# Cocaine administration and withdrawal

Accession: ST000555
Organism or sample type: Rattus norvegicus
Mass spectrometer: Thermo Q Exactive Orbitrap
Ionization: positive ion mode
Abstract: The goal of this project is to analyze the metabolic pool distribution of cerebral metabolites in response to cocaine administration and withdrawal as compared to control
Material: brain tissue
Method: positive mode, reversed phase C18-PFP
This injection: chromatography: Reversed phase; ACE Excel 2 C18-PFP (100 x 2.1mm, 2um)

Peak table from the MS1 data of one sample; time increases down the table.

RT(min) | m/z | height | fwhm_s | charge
5.07 | 333.3 | 8.3e4 | 2 | -
5.07 | 339.2 | 7.3e4 | 2 | -
5.07 | 389.2 | 6.2e4 | 2 | -
5.07 | 342.2 | 4.5e4 | 2 | -
5.07 | 373.2 | 3.3e4 | 6 | -
5.07 | 285.1 | 5.8e4 | 3 | -
5.07 | 310.5 | 4.8e4 | 3 | -
5.08 | 368.3 | 4.6e4 | 2 | -
5.08 | 525.2 | 3.9e4 | 5 | -
5.08 | 369.3 | 3.3e4 | 6 | -
5.09 | 267.2 | 1.4e5 | 2 | -
5.09 | 519.9 | 1.0e5 | 4 | 1
5.09 | 302.2 | 5.3e4 | 6 | -
5.09 | 459.3 | 4.0e4 | 2 | -
5.09 | 559.4 | 3.2e4 | 12 | 1
5.09 | 400.4 | 1.2e5 | 2 | 1
5.09 | 539.5 | 9.6e4 | 3 | -
5.09 | 343.0 | 5.3e4 | 2 | -
5.09 | 324.2 | 5.2e4 | 3 | -
5.09 | 523.2 | 4.5e4 | 2 | -
5.09 | 348.1 | 3.6e4 | 3 | -
5.10 | 426.4 | 1.0e5 | 2 | -
5.10 | 545.5 | 3.7e4 | 3 | -
5.10 | 571.2 | 3.6e4 | 3 | -
5.11 | 519.4 | 4.2e4 | 5 | -
5.11 | 298.1 | 3.4e4 | 7 | -
5.11 | 538.3 | 3.4e4 | 4 | -
5.12 | 251.2 | 8.5e4 | 2 | 1
5.12 | 244.1 | 1.2e5 | 4 | -
5.12 | 276.1 | 5.5e4 | 4 | -
5.12 | 164.3 | 5.3e4 | 10 | -
5.12 | 351.2 | 4.0e4 | 3 | -
5.12 | 616.3 | 3.4e4 | 3 | -
5.13 | 243.1 | 9.4e4 | 4 | -
5.13 | 225.1 | 9.4e4 | 2 | -
5.13 | 259.3 | 8.3e4 | 3 | -
5.13 | 265.2 | 7.2e4 | 2 | -
5.13 | 242.3 | 5.9e4 | 3 | -
5.13 | 328.2 | 3.9e4 | 5 | -
5.13 | 317.2 | 3.5e4 | 5 | -
5.14 | 343.9 | 8.1e4 | 3 | -
5.14 | 236.2 | 6.5e4 | 2 | -
5.14 | 327.3 | 5.9e4 | 5 | -
5.14 | 646.6 | 4.2e4 | 6 | -
5.14 | 647.1 | 1.5e5 | 2 | 1
5.14 | 428.5 | 6.7e4 | 2 | -
5.14 | 383.2 | 6.6e4 | 2 | -
5.14 | 669.3 | 5.7e4 | 1 | -
5.14 | 345.2 | 5.1e4 | 2 | -
5.14 | 322.3 | 5.0e4 | 2 | -
5.14 | 377.2 | 4.6e4 | 2 | -
5.14 | 384.1 | 4.2e4 | 4 | -
5.14 | 595.3 | 4.0e4 | 4 | 1
5.14 | 429.5 | 3.8e4 | 3 | -
5.14 | 413.2 | 3.3e4 | 3 | -
5.15 | 423.2 | 6.2e4 | 7 | -
5.15 | 382.6 | 4.4e4 | 3 | -
5.15 | 376.1 | 4.2e4 | 6 | -
5.15 | 598.1 | 3.6e4 | 4 | -
5.16 | 320.2 | 7.5e4 | 2 | -
5.16 | 343.1 | 7.2e4 | 5 | -
5.16 | 466.2 | 5.7e4 | 2 | 1
5.16 | 298.2 | 5.1e4 | 3 | -
5.16 | 213.2 | 5.0e4 | 8 | -
5.16 | 628.2 | 4.7e4 | 2 | 1
5.16 | 574.2 | 4.7e4 | 3 | -
5.16 | 575.3 | 3.9e4 | 4 | -
5.16 | 297.2 | 8.8e4 | 2 | -
5.16 | 296.2 | 7.5e4 | 2 | -
5.16 | 277.1 | 5.2e4 | 6 | -
5.16 | 626.3 | 3.6e4 | 5 | -
5.16 | 321.2 | 3.4e4 | 3 | -
5.17 | 294.1 | 7.2e4 | 2 | -
5.17 | 482.1 | 3.3e4 | 6 | -
5.18 | 612.2 | 1.5e5 | 2 | 1
5.18 | 642.2 | 1.1e5 | 2 | 1
5.18 | 611.5 | 5.7e4 | 2 | -
5.18 | 440.4 | 4.7e4 | 3 | -
5.18 | 425.5 | 4.6e4 | 2 | -
5.18 | 280.2 | 4.1e4 | 4 | -
5.18 | 617.4 | 3.5e4 | 6 | -
5.19 | 431.4 | 4.7e4 | 3 | -
5.19 | 523.3 | 3.4e4 | 4 | -
5.19 | 441.4 | 3.3e4 | 3 | -
5.19 | 456.4 | 6.1e4 | 3 | -
5.19 | 249.2 | 6.0e4 | 4 | -
5.19 | 104.3 | 4.6e4 | 4 | -
5.19 | 282.3 | 4.5e4 | 5 | -
5.19 | 533.8 | 4.3e4 | 4 | -
5.19 | 457.4 | 3.4e4 | 3 | -
5.21 | 365.2 | 4.3e4 | 2 | -
5.21 | 314.2 | 1.3e5 | 3 | 1
5.21 | 283.4 | 9.3e4 | 2 | -
5.21 | 95.8 | 6.9e4 | 4 | -
5.21 | 319.3 | 5.7e4 | 2 | -
5.21 | 590.2 | 3.2e4 | 2 | -
5.22 | 337.3 | 5.6e4 | 2 | -
5.22 | 255.2 | 5.5e4 | 5 | -
5.22 | 245.1 | 4.4e4 | 3 | -
5.22 | 550.7 | 3.6e4 | 4 | -
5.23 | 268.1 | 6.2e4 | 2 | -
5.23 | 882.0 | 3.6e4 | 5 | -
5.23 | 737.4 | 3.5e4 | 4 | 1
5.24 | 101.2 | 1.1e5 | 30 | -
5.24 | 461.3 | 9.2e4 | 3 | 1
5.24 | 105.0 | 8.4e4 | 8 | -
5.24 | 450.1 | 6.5e4 | 2 | -
5.24 | 278.3 | 6.0e4 | 4 | -
5.24 | 392.3 | 4.9e4 | 2 | -
5.24 | 216.5 | 4.9e4 | 3 | -
5.24 | 445.3 | 4.4e4 | 3 | -
5.24 | 463.3 | 4.2e4 | 2 | -
5.24 | 420.1 | 3.7e4 | 3 | -
5.24 | 329.3 | 5.6e4 | 5 | -
5.24 | 905.8 | 4.5e4 | 3 | -
5.24 | 422.2 | 4.3e4 | 3 | -
5.24 | 462.2 | 3.9e4 | 4 | -
5.24 | 406.3 | 3.3e4 | 3 | -
5.25 | 646.0 | 4.6e4 | 8 | -
5.25 | 254.9 | 4.2e4 | 5 | -
5.25 | 600.5 | 3.4e4 | 3 | -
5.25 | 684.1 | 3.3e4 | 2 | -
5.26 | 301.3 | 9.4e4 | 3 | -
5.26 | 219.3 | 8.1e4 | 2 | -
5.26 | 299.2 | 7.5e4 | 2 | -
5.26 | 655.0 | 6.2e4 | 2 | 1
5.26 | 333.4 | 5.9e4 | 3 | -
5.26 | 149.1 | 5.9e4 | 3 | -
5.26 | 271.2 | 5.6e4 | 2 | -
5.26 | 191.2 | 4.6e4 | 2 | -
5.26 | 578.7 | 3.7e4 | 4 | -
5.26 | 513.3 | 3.4e4 | 3 | -
5.26 | 96.1 | 8.0e4 | 4 | -
5.26 | 274.2 | 4.4e4 | 7 | -
5.27 | 399.3 | 7.2e4 | 3 | -
5.27 | 558.0 | 3.3e4 | 2 | -
5.28 | 464.2 | 3.2e4 | 6 | -
5.30 | 340.2 | 6.1e4 | 2 | -
5.30 | 264.1 | 4.8e4 | 4 | -
5.30 | 345.3 | 4.4e4 | 3 | -
5.30 | 522.7 | 7.6e4 | 2 | 1
5.30 | 619.7 | 4.7e4 | 2 | -
5.30 | 310.3 | 4.7e4 | 3 | -
5.30 | 663.4 | 3.3e4 | 3 | -
5.30 | 239.2 | 3.2e4 | 7 | -
5.31 | 371.2 | 5.5e4 | 4 | -
5.31 | 273.1 | 5.4e4 | 7 | -
5.31 | 294.1 | 3.7e4 | 3 | -
5.32 | 206.2 | 1.4e5 | 2 | -
5.32 | 207.2 | 4.6e4 | 5 | -
5.33 | 718.3 | 8.8e4 | 2 | 1
5.33 | 608.3 | 7.4e4 | 7 | -
5.33 | 257.0 | 7.4e4 | 9 | -
5.33 | 217.2 | 5.2e4 | 8 | -
5.33 | 723.5 | 4.0e4 | 1 | -
5.33 | 905.9 | 3.5e4 | 7 | -
5.33 | 282.3 | 4.1e4 | 4 | -
5.33 | 906.8 | 4.0e4 | 6 | -
5.33 | 293.2 | 4.0e4 | 4 | -
5.33 | 308.2 | 3.5e4 | 5 | -
5.33 | 287.2 | 3.3e4 | 7 | -
5.34 | 309.2 | 5.7e4 | 2 | -
5.34 | 662.2 | 3.7e4 | 3 | -
5.35 | 550.6 | 1.3e5 | 2 | 1
5.35 | 312.2 | 6.8e4 | 2 | -
5.35 | 356.2 | 5.9e4 | 2 | -
5.35 | 576.4 | 4.5e4 | 3 | -
5.35 | 620.4 | 4.0e4 | 8 | -
5.35 | 517.7 | 3.8e4 | 3 | -
5.35 | 642.2 | 3.4e4 | 3 | -
5.35 | 669.3 | 3.4e4 | 3 | -
5.35 | 444.1 | 7.3e4 | 4 | -
5.35 | 532.4 | 4.3e4 | 3 | -
5.35 | 318.2 | 3.8e4 | 6 | -
5.35 | 405.4 | 3.7e4 | 3 | -
5.35 | 463.8 | 3.5e4 | 4 | -
5.36 | 500.2 | 1.4e5 | 2 | -
5.36 | 501.3 | 8.6e4 | 2 | -
5.36 | 564.3 | 8.5e4 | 3 | 1
5.36 | 637.6 | 6.3e4 | 2 | -
5.36 | 228.3 | 4.6e4 | 2 | -
5.36 | 537.3 | 4.1e4 | 6 | -
5.36 | 528.3 | 3.4e4 | 4 | -
5.36 | 586.0 | 3.3e4 | 2 | -
5.37 | 236.3 | 1.3e5 | 2 | -
5.37 | 533.5 | 1.2e5 | 2 | -
5.37 | 522.2 | 1.2e5 | 2 | -
5.37 | 497.2 | 8.0e4 | 2 | 1
5.37 | 244.3 | 7.3e4 | 2 | -
5.37 | 548.2 | 6.5e4 | 2 | -
5.37 | 541.5 | 4.8e4 | 4 | -
5.37 | 254.2 | 4.3e4 | 2 | -
5.37 | 245.3 | 4.2e4 | 3 | -
5.37 | 237.1 | 3.8e4 | 2 | -
5.37 | 464.4 | 6.3e4 | 3 | -
5.37 | 471.2 | 3.4e4 | 4 | -
5.37 | 535.6 | 3.4e4 | 9 | -
5.37 | 248.4 | 3.1e4 | 5 | -
5.37 | 469.8 | 3.1e4 | 4 | -
5.38 | 518.4 | 6.7e4 | 2 | -
5.38 | 536.2 | 6.6e4 | 2 | -
5.38 | 476.2 | 5.9e4 | 2 | -
5.38 | 614.2 | 5.5e4 | 3 | 1
5.38 | 621.4 | 4.2e4 | 9 | -
5.38 | 268.6 | 3.9e4 | 2 | -
5.38 | 603.2 | 3.4e4 | 3 | -
5.39 | 316.1 | 5.1e4 | 5 | -
5.39 | 568.3 | 3.6e4 | 4 | -
5.39 | 791.3 | 3.6e4 | 3 | 1
5.39 | 628.3 | 3.4e4 | 7 | -
5.39 | 572.4 | 3.3e4 | 5 | -
5.40 | 368.1 | 1.1e5 | 2 | 1
5.40 | 373.3 | 4.8e4 | 3 | -
5.40 | 367.4 | 3.2e4 | 3 | -
5.41 | 516.3 | 7.0e4 | 2 | -
5.41 | 474.3 | 6.0e4 | 3 | 1
5.41 | 282.6 | 5.1e4 | 3 | -
5.41 | 549.2 | 3.6e4 | 9 | -
5.41 | 491.3 | 3.4e4 | 9 | -
5.41 | 684.5 | 3.3e4 | 4 | -
5.41 | 602.3 | 3.2e4 | 10 | -
5.41 | 513.5 | 3.1e4 | 4 | -
5.42 | 318.1 | 1.1e5 | 4 | -
5.42 | 480.5 | 4.0e4 | 4 | -
5.42 | 317.3 | 3.6e4 | 9 | -
5.42 | 640.3 | 7.8e4 | 3 | -
5.42 | 714.2 | 6.2e4 | 2 | 1
5.42 | 630.2 | 5.2e4 | 3 | -
5.42 | 719.5 | 3.6e4 | 2 | -
5.42 | 242.8 | 3.5e4 | 3 | -
5.42 | 766.4 | 3.2e4 | 3 | -
5.42 | 586.3 | 3.2e4 | 5 | -
5.43 | 634.4 | 7.9e4 | 3 | 1
5.43 | 722.3 | 6.1e4 | 3 | 1
5.43 | 678.5 | 5.3e4 | 3 | -
5.43 | 662.3 | 4.6e4 | 5 | -
5.43 | 204.2 | 4.4e4 | 5 | -
5.43 | 269.0 | 4.3e4 | 6 | -
5.43 | 596.4 | 3.6e4 | 3 | -
5.43 | 331.2 | 3.3e4 | 5 | -
5.44 | 502.3 | 1.4e5 | 3 | 1
5.44 | 546.4 | 1.1e5 | 3 | 1
5.44 | 590.4 | 9.4e4 | 2 | 1
5.44 | 459.4 | 6.1e4 | 2 | -
5.44 | 680.3 | 5.1e4 | 5 | -
5.44 | 595.5 | 4.9e4 | 3 | -
5.44 | 322.3 | 4.2e4 | 2 | -
5.44 | 682.2 | 3.9e4 | 3 | -
5.44 | 567.4 | 3.9e4 | 3 | -
5.44 | 415.3 | 3.9e4 | 3 | -
5.44 | 787.5 | 3.6e4 | 8 | -
5.44 | 326.2 | 3.1e4 | 3 | -
5.44 | 638.3 | 1.2e5 | 5 | -
5.44 | 458.2 | 8.6e4 | 3 | -
5.44 | 414.3 | 7.0e4 | 3 | -
5.44 | 419.4 | 5.0e4 | 3 | -
5.44 | 463.5 | 4.6e4 | 3 | -
5.44 | 551.6 | 4.5e4 | 2 | -
5.44 | 376.1 | 4.0e4 | 12 | -
5.44 | 683.4 | 3.5e4 | 4 | -
5.44 | 499.4 | 3.1e4 | 4 | -
5.45 | 399.4 | 1.4e5 | 2 | 1
5.45 | 542.3 | 8.8e4 | 2 | -
5.45 | 663.4 | 5.3e4 | 6 | -
5.45 | 511.5 | 3.6e4 | 11 | -
5.45 | 443.6 | 3.6e4 | 4 | -
5.45 | 862.3 | 3.5e4 | 3 | 1
5.45 | 905.7 | 3.5e4 | 2 | -
5.46 | 661.3 | 7.8e4 | 5 | -
5.46 | 500.4 | 6.9e4 | 2 | -
5.46 | 393.5 | 6.7e4 | 3 | -
5.46 | 621.3 | 4.1e4 | 3 | -
5.46 | 510.1 | 3.9e4 | 3 | -
5.46 | 569.1 | 3.3e4 | 3 | -
5.47 | 272.3 | 1.2e5 | 2 | 1
5.47 | 605.6 | 9.4e4 | 4 | -
5.47 | 566.2 | 8.9e4 | 4 | -
5.47 | 281.2 | 8.1e4 | 2 | -
5.47 | 280.2 | 7.9e4 | 2 | -
5.47 | 607.3 | 5.2e4 | 5 | -
5.47 | 284.3 | 5.0e4 | 2 | -
5.47 | 536.4 | 4.6e4 | 4 | 1
5.47 | 432.7 | 4.6e4 | 4 | -
5.47 | 570.4 | 4.5e4 | 7 | -
5.47 | 613.4 | 4.0e4 | 3 | -
5.47 | 532.3 | 3.7e4 | 3 | -
5.47 | 595.1 | 3.5e4 | 3 | -
5.47 | 469.4 | 3.6e4 | 3 | -
5.47 | 902.0 | 3.2e4 | 7 | -
5.48 | 353.3 | 3.8e4 | 3 | -
5.48 | 639.3 | 8.2e4 | 11 | -
5.48 | 995.4 | 3.6e4 | 3 | -
5.49 | 679.7 | 5.9e4 | 6 | -
5.49 | 681.1 | 4.1e4 | 2 | -
5.49 | 328.1 | 3.2e4 | 4 | -
5.50 | 282.4 | 5.1e4 | 4 | -
5.50 | 772.9 | 4.3e4 | 2 | -
5.51 | 268.6 | 3.9e4 | 9 | -
5.51 | 773.5 | 1.5e5 | 8 | 1
5.51 | 642.3 | 1.5e5 | 2 | 1
5.51 | 351.3 | 7.7e4 | 2 | -
5.51 | 795.6 | 6.1e4 | 5 | 1
5.51 | 329.2 | 5.3e4 | 2 | -
5.51 | 352.4 | 3.1e4 | 2 | -
5.52 | 518.4 | 9.3e4 | 2 | 1
5.52 | 420.1 | 9.0e4 | 2 | 1
5.52 | 606.3 | 6.8e4 | 6 | -
5.52 | 664.4 | 5.0e4 | 2 | -
5.52 | 607.6 | 4.9e4 | 3 | -
5.52 | 495.8 | 4.4e4 | 3 | -
5.52 | 160.4 | 4.3e4 | 7 | -
5.52 | 611.1 | 4.0e4 | 4 | -
5.52 | 646.3 | 3.2e4 | 10 | -
5.52 | 636.7 | 3.2e4 | 2 | -
5.53 | 315.0 | 1.0e5 | 2 | -
5.53 | 454.3 | 6.5e4 | 2 | -
5.53 | 292.2 | 6.0e4 | 3 | -
5.53 | 455.4 | 5.4e4 | 2 | -
5.53 | 103.3 | 4.1e4 | 4 | -
5.53 | 187.1 | 3.6e4 | 10 | -
5.53 | 332.1 | 1.2e5 | 4 | -
5.53 | 330.2 | 7.1e4 | 6 | -
5.53 | 778.7 | 5.7e4 | 3 | -
5.53 | 777.8 | 5.3e4 | 3 | -
5.53 | 336.2 | 4.4e4 | 2 | -
5.53 | 380.3 | 3.8e4 | 3 | -
5.54 | 379.3 | 7.5e4 | 2 | -
5.54 | 544.1 | 5.0e4 | 4 | -
5.54 | 656.3 | 4.3e4 | 10 | -
5.54 | 657.3 | 3.2e4 | 6 | -
5.55 | 680.5 | 6.3e4 | 2 | 1
5.55 | 905.4 | 3.3e4 | 3 | -
5.55 | 576.5 | 1.4e5 | 2 | -
5.55 | 636.1 | 1.2e5 | 2 | 1
5.55 | 325.3 | 9.5e4 | 2 | -
5.55 | 303.3 | 7.1e4 | 2 | -
5.55 | 317.2 | 6.1e4 | 2 | -
5.55 | 512.6 | 5.2e4 | 7 | -
5.55 | 960.3 | 4.9e4 | 2 | -
5.55 | 308.4 | 4.8e4 | 4 | -
5.55 | 641.4 | 4.2e4 | 3 | -
5.55 | 691.5 | 4.2e4 | 3 | 1
5.55 | 360.8 | 4.0e4 | 2 | -
5.55 | 981.2 | 4.0e4 | 2 | -
5.55 | 615.7 | 4.0e4 | 4 | -
5.55 | 668.0 | 3.6e4 | 3 | -
5.55 | 665.5 | 3.4e4 | 7 | -
5.56 | 326.4 | 3.5e4 | 3 | -
5.57 | 355.3 | 4.2e4 | 3 | -
5.57 | 730.4 | 3.7e4 | 2 | -
5.57 | 510.2 | 3.6e4 | 5 | -
5.57 | 693.3 | 3.4e4 | 2 | 1
5.57 | 695.4 | 3.4e4 | 2 | -
5.57 | 422.2 | 1.3e5 | 2 | -
5.57 | 428.5 | 3.1e4 | 5 | -
5.58 | 296.1 | 1.1e5 | 2 | -
5.58 | 301.2 | 6.7e4 | 4 | -
5.58 | 427.4 | 6.2e4 | 2 | -
5.58 | 341.2 | 4.3e4 | 3 | -
5.58 | 474.3 | 4.2e4 | 3 | -
5.58 | 297.2 | 4.1e4 | 3 | -
5.58 | 279.3 | 4.0e4 | 3 | -
5.59 | 606.0 | 5.0e4 | 3 | -
5.59 | 333.2 | 4.9e4 | 3 | -
5.59 | 335.2 | 4.8e4 | 3 | -
5.59 | 164.3 | 3.1e4 | 3 | -
5.60 | 271.2 | 4.6e4 | 3 | -
5.60 | 360.2 | 3.9e4 | 3 | -
5.60 | 511.5 | 3.1e4 | 5 | -
5.60 | 455.4 | 4.8e4 | 9 | -
5.61 | 456.3 | 1.0e5 | 2 | 1
5.61 | 282.6 | 7.0e4 | 9 | -
5.61 | 461.5 | 5.4e4 | 4 | -
5.62 | 256.3 | 7.7e4 | 3 | -
5.62 | 398.2 | 7.3e4 | 3 | -
5.62 | 403.4 | 4.5e4 | 3 | 1
5.62 | 451.3 | 5.9e4 | 13 | -
5.62 | 772.7 | 4.5e4 | 7 | -
5.62 | 905.9 | 4.4e4 | 6 | -
5.62 | 714.5 | 3.5e4 | 6 | -
5.62 | 299.3 | 3.5e4 | 5 | -
5.63 | 346.2 | 1.1e5 | 2 | -
5.63 | 351.2 | 1.1e5 | 2 | -
5.63 | 794.8 | 8.0e4 | 3 | -
5.63 | 607.6 | 7.6e4 | 5 | -
5.63 | 343.1 | 7.4e4 | 2 | -
5.63 | 606.3 | 5.5e4 | 18 | -
5.63 | 341.2 | 4.9e4 | 3 | -
5.63 | 562.6 | 4.6e4 | 2 | -
5.63 | 564.4 | 4.5e4 | 2 | -
5.63 | 752.4 | 4.5e4 | 3 | -
5.63 | 464.4 | 4.5e4 | 3 | -
5.63 | 612.4 | 4.3e4 | 9 | -
5.63 | 625.7 | 4.1e4 | 5 | -
5.63 | 605.4 | 3.7e4 | 7 | -
5.63 | 881.9 | 3.5e4 | 4 | 1
5.63 | 875.7 | 3.5e4 | 3 | -
5.63 | 568.2 | 3.4e4 | 7 | -
5.63 | 554.1 | 3.4e4 | 4 | -
5.63 | 615.4 | 3.3e4 | 6 | -
